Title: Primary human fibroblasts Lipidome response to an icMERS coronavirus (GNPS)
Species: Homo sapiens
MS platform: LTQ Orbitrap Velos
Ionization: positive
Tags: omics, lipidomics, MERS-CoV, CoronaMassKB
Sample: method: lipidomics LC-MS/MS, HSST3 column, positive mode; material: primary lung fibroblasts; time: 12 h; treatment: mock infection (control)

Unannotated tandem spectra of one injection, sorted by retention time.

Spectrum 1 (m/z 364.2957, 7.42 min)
m/z (Th)	I(rel)
88.051	1000
277.153	60
280.187	101
305.243	55
308.235	48
319.238	42
332.213	63
336.301	43
346.222	354
347.256	122

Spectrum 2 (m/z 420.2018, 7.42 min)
m/z (Th)	I(rel)
101.060	218
123.080	78
123.117	88
163.075	83
220.132	399
291.169	72
292.201	1000
318.180	197
336.192	160
346.249	174
374.242	878
375.247	144
388.256	106
389.262	86

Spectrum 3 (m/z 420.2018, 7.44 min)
m/z (Th)	I(rel)
220.110	85
283.146	129
292.186	330
318.205	79
336.263	75
360.230	69
362.360	54
374.196	157
375.261	125
384.389	57
385.240	127
388.261	106
402.154	401
403.165	1000

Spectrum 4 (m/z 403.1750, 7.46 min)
m/z (Th)	I(rel)
267.195	145
283.136	192
318.259	108
329.208	212
339.236	98
343.245	186
345.202	110
347.251	161
357.368	89
367.186	179
371.302	200
384.290	123
385.238	1000
386.208	839

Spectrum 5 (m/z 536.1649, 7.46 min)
m/z (Th)	I(rel)
149.044	621
167.055	180
195.098	86
221.083	115
223.063	82
225.042	85
239.094	79
277.176	99
281.050	575
299.061	1000
309.202	125
344.975	337
359.027	136
415.035	162

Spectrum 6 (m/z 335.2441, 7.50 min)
m/z (Th)	I(rel)
123.148	81
233.150	339
250.220	165
251.168	702
265.226	101
275.246	88
277.324	216
289.320	90
293.193	256
299.261	138
303.232	144
307.347	136
317.255	1000
318.328	148

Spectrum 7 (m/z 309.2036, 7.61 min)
m/z (Th)	I(rel)
123.142	66
183.140	50
235.152	67
237.227	53
239.190	100
245.227	50
249.218	82
251.160	133
263.241	126
267.151	63
273.177	125
277.099	376
290.332	73
291.184	1000

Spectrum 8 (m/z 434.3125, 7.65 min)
m/z (Th)	I(rel)
292.226	173
350.285	86
371.258	70
376.279	859
377.116	41
388.245	271
389.236	1000
392.301	312
402.169	54
416.334	176
417.265	189

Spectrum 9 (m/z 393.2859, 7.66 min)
m/z (Th)	I(rel)
164.107	86
204.139	42
308.196	262
310.174	229
376.227	63
377.261	1000

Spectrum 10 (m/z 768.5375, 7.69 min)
m/z (Th)	I(rel)
393.394	443
485.307	227
599.396	192
609.517	223
670.653	309
708.642	307
710.105	222
715.381	177
724.435	282
733.573	581
736.562	566
737.491	268
750.543	1000
751.566	415

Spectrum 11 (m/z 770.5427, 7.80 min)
m/z (Th)	I(rel)
395.415	605
492.201	302
629.657	572
674.074	324
682.495	367
710.455	515
711.493	302
712.781	570
735.548	489
738.477	622
739.622	301
752.712	1000
753.608	895
762.178	607

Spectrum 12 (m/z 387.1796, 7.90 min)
m/z (Th)	I(rel)
105.090	1000
119.023	73
127.009	195
145.032	71
233.062	86
245.053	65
263.092	284
265.094	164
281.107	702
369.198	70

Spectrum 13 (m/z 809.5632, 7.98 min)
m/z (Th)	I(rel)
434.331	1000
485.261	239
615.333	234
619.388	248
623.640	260
624.595	724
625.425	224
715.752	239
721.516	243
724.328	528
751.285	344
777.395	397
791.513	950
792.404	946

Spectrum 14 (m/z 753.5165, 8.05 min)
m/z (Th)	I(rel)
376.291	573
377.273	1000
378.279	679

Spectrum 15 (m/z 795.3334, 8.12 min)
m/z (Th)	I(rel)
336.741	171
409.181	420
456.766	158
461.400	190
632.572	155
633.649	183
661.278	226
675.451	206
714.649	472
732.423	186
737.228	273
763.475	650
777.546	1000
778.583	296

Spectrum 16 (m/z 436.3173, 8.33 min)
m/z (Th)	I(rel)
98.984	59
102.091	47
106.889	42
202.106	74
376.258	201
377.261	1000
378.262	75

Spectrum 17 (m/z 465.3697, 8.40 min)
m/z (Th)	I(rel)
334.699	55
335.367	83
336.142	56
351.261	60
376.307	609
377.346	1000
378.379	816
405.354	131
407.435	60
433.334	117
446.373	92
447.405	286
448.312	71
465.371	730

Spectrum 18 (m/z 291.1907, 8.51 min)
m/z (Th)	I(rel)
125.071	125
126.055	137
208.144	174
209.128	1000
218.128	561
274.191	172

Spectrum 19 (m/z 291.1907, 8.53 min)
m/z (Th)	I(rel)
149.059	214
169.082	68
209.110	840
217.148	77
218.128	120
231.154	114
233.159	142
245.199	252
249.245	134
255.186	127
259.164	105
263.279	149
273.175	1000
274.195	616

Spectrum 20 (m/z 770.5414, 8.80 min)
m/z (Th)	I(rel)
381.221	188
394.272	173
395.379	310
440.254	163
488.432	154
548.482	190
590.027	140
592.191	145
612.367	174
684.355	245
685.368	337
738.730	124
753.483	1000
754.292	353

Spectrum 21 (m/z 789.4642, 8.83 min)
m/z (Th)	I(rel)
171.137	96
184.072	76
414.205	1000
432.215	177
604.534	253
789.472	66

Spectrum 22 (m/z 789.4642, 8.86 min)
m/z (Th)	I(rel)
414.260	1000
603.692	113
604.657	803
771.456	56
772.555	66

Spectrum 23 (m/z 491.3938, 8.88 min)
m/z (Th)	I(rel)
116.132	1000
171.173	54
300.766	41
376.303	816
377.329	52
431.210	142
433.425	112
445.386	69
447.294	60
455.481	54
459.325	100
473.557	350
474.557	65

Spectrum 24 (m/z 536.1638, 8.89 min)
m/z (Th)	I(rel)
149.044	505
167.055	141
221.084	113
223.063	107
239.094	65
281.050	549
299.061	1000
326.965	45
341.017	88
344.975	195
359.027	158
415.035	466

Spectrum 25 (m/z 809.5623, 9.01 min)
m/z (Th)	I(rel)
398.398	260
411.972	283
434.248	670
465.223	211
641.249	207
665.493	256
721.817	247
722.625	453
725.292	336
751.766	315
777.557	977
778.371	207
791.459	1000
792.728	262

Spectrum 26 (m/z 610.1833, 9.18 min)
m/z (Th)	I(rel)
149.044	155
167.055	44
221.083	257
239.094	162
281.050	125
285.009	269
299.061	213
344.975	43
355.069	1000
400.983	100
415.035	101
418.994	69

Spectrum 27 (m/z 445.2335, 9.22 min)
m/z (Th)	I(rel)
341.166	57
413.387	51
427.282	142
428.457	70
429.140	1000

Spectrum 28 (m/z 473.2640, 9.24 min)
m/z (Th)	I(rel)
265.236	189
283.238	131
341.326	136
357.348	124
371.255	148
372.291	241
397.358	131
413.307	205
415.329	352
417.302	250
441.365	579
454.341	140
455.358	1000
456.299	586

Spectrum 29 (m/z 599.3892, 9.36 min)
m/z (Th)	I(rel)
184.206	69
216.066	635
298.175	877
302.166	290
385.264	863
416.258	622
424.417	55
467.405	1000
538.511	91
567.374	41
581.476	116

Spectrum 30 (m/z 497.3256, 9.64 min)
m/z (Th)	I(rel)
309.203	50
323.268	52
379.242	84
409.373	128
410.285	1000
421.367	51
437.321	210
439.261	177
451.355	57
465.414	208
479.366	629
480.375	186
488.970	54
497.320	542

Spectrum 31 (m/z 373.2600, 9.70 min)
m/z (Th)	I(rel)
235.163	45
271.205	56
299.248	48
313.199	56
317.251	251
327.288	105
337.368	48
341.291	41
355.282	580
356.180	1000
357.153	84

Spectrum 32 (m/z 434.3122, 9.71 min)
m/z (Th)	I(rel)
98.984	76
115.075	55
129.091	55
249.159	60
333.141	48
334.724	48
350.243	409
376.258	1000
416.289	436
434.312	351

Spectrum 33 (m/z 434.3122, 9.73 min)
m/z (Th)	I(rel)
322.075	52
323.041	48
323.970	40
334.791	99
371.320	41
374.194	50
376.313	564
377.332	47
384.767	44
398.298	52
402.358	56
416.370	1000
417.427	331
434.317	550

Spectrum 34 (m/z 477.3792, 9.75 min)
m/z (Th)	I(rel)
102.116	1000
209.091	856
364.319	167
365.367	46
376.279	245
390.292	211
403.330	47
419.424	54
441.430	45
445.310	56
459.331	202
460.301	130

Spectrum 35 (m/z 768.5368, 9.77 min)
m/z (Th)	I(rel)
627.628	424
683.412	594
687.583	463
708.422	491
709.366	422
710.442	456
711.986	285
724.679	608
732.321	407
733.516	333
736.456	605
737.357	275
750.646	1000
751.578	778

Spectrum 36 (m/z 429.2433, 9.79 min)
m/z (Th)	I(rel)
318.968	108
341.061	136
411.427	51
412.291	1000

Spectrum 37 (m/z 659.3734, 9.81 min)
m/z (Th)	I(rel)
383.259	179
427.503	192
547.426	310
569.399	222
571.459	188
583.453	215
585.486	263
599.508	498
601.378	639
613.682	184
627.401	563
631.654	343
641.442	1000
642.449	469

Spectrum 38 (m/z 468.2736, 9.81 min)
m/z (Th)	I(rel)
95.963	181
123.081	319
139.073	264
164.106	325
235.165	261
410.220	1000
422.033	188

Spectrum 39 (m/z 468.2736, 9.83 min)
m/z (Th)	I(rel)
350.279	91
351.320	116
383.254	91
408.376	140
409.239	130
410.402	449
419.226	103
423.443	90
424.372	97
433.401	240
436.188	278
449.434	184
450.310	1000
451.343	857

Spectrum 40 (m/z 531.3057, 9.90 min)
m/z (Th)	I(rel)
376.420	307
387.197	310
399.330	152
413.372	154
429.289	150
430.302	197
455.345	189
457.357	154
471.259	620
473.305	605
495.342	178
499.267	347
513.350	1000
514.351	270

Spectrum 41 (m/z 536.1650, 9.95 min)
m/z (Th)	I(rel)
149.044	525
167.055	145
221.083	102
223.063	103
239.094	68
281.050	616
299.061	1000
326.964	47
341.017	84
344.975	217
359.028	168
415.036	472

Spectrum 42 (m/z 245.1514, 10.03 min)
m/z (Th)	I(rel)
123.089	107
135.145	105
149.181	207
159.153	103
175.138	295
185.149	168
187.184	536
189.144	452
199.141	155
201.210	196
203.186	521
217.195	466
227.147	1000
228.076	109

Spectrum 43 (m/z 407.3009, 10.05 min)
m/z (Th)	I(rel)
305.233	55
307.244	104
389.348	102
390.365	1000
407.305	84

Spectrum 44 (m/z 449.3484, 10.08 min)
m/z (Th)	I(rel)
376.314	1000
377.290	46
390.368	109
391.310	57
392.303	43
393.229	77
404.306	174
417.221	62
431.430	230

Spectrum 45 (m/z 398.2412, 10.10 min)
m/z (Th)	I(rel)
255.092	121
300.374	104
323.393	129
324.293	113
335.282	127
338.330	121
339.262	112
340.362	121
353.212	478
362.257	134
363.187	303
366.342	395
380.262	1000
381.218	991

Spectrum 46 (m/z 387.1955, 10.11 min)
m/z (Th)	I(rel)
105.070	260
175.015	120
231.077	73
275.067	83
331.130	1000
387.192	110

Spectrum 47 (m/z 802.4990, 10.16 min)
m/z (Th)	I(rel)
433.325	183
536.191	251
584.665	224
614.607	268
617.656	791
672.665	229
715.571	253
717.389	260
742.562	291
744.619	325
767.552	217
770.688	430
784.503	1000
785.695	527

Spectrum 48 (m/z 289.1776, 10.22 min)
m/z (Th)	I(rel)
149.013	142
163.171	73
167.069	84
229.155	138
231.135	127
233.250	118
243.247	133
247.199	131
253.242	75
257.160	83
259.182	668
261.179	183
271.189	1000
272.174	91

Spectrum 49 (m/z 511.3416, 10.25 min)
m/z (Th)	I(rel)
337.229	114
379.336	138
381.411	161
395.344	132
410.316	191
435.381	232
437.424	149
449.296	115
451.271	297
453.364	524
479.387	247
493.351	1000
494.388	337
503.132	129

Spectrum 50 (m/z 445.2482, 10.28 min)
m/z (Th)	I(rel)
341.080	66
385.287	59
413.291	58
427.251	155
428.209	117
429.133	1000

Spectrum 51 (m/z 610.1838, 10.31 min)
m/z (Th)	I(rel)
149.044	159
167.055	49
221.083	269
239.094	165
281.050	122
285.009	276
299.061	207
344.975	42
355.069	1000
400.983	120
415.035	100
418.994	70

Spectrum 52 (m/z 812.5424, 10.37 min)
m/z (Th)	I(rel)
207.975	204
605.657	330
627.661	1000
714.753	160
725.619	355

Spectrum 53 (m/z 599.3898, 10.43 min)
m/z (Th)	I(rel)
184.133	476
216.083	487
298.185	1000
302.178	245
385.359	236
459.429	96
467.389	366
499.337	795
581.405	67

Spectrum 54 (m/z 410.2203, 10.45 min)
m/z (Th)	I(rel)
309.317	91
310.325	95
327.206	63
336.198	107
349.292	68
350.326	90
351.294	86
352.270	89
363.349	87
375.274	129
378.370	197
391.366	333
392.290	1000
393.289	572

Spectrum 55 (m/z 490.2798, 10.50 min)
m/z (Th)	I(rel)
199.190	103
376.290	86
388.468	91
389.426	101
403.262	130
430.309	78
432.377	209
439.341	97
445.406	84
454.458	183
455.378	261
458.351	106
472.364	607
473.289	1000

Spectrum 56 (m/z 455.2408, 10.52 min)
m/z (Th)	I(rel)
123.094	205
168.051	566
279.302	138
286.243	317
323.366	144
337.293	160
381.255	342
395.277	594
397.373	500
410.344	752
420.439	152
423.349	282
437.312	1000
438.480	294

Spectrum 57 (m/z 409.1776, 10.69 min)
m/z (Th)	I(rel)
140.085	48
237.281	50
308.355	68
309.254	55
335.340	58
349.390	163
351.307	135
363.306	129
365.331	45
374.393	48
377.358	132
390.418	200
391.316	1000
392.374	200

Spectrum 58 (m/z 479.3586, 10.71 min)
m/z (Th)	I(rel)
102.128	365
103.131	171
161.036	115
163.051	323
179.046	263
193.062	588
245.093	46
308.196	333
367.070	69
369.181	43
374.242	204
392.253	570
423.132	1000
447.168	96

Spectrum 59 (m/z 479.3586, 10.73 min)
m/z (Th)	I(rel)
392.282	1000
423.190	345
447.202	69
461.367	62

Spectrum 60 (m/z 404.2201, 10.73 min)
m/z (Th)	I(rel)
251.160	132
292.201	182
302.185	126
320.161	43
320.196	82
332.160	55
333.238	77
376.258	1000
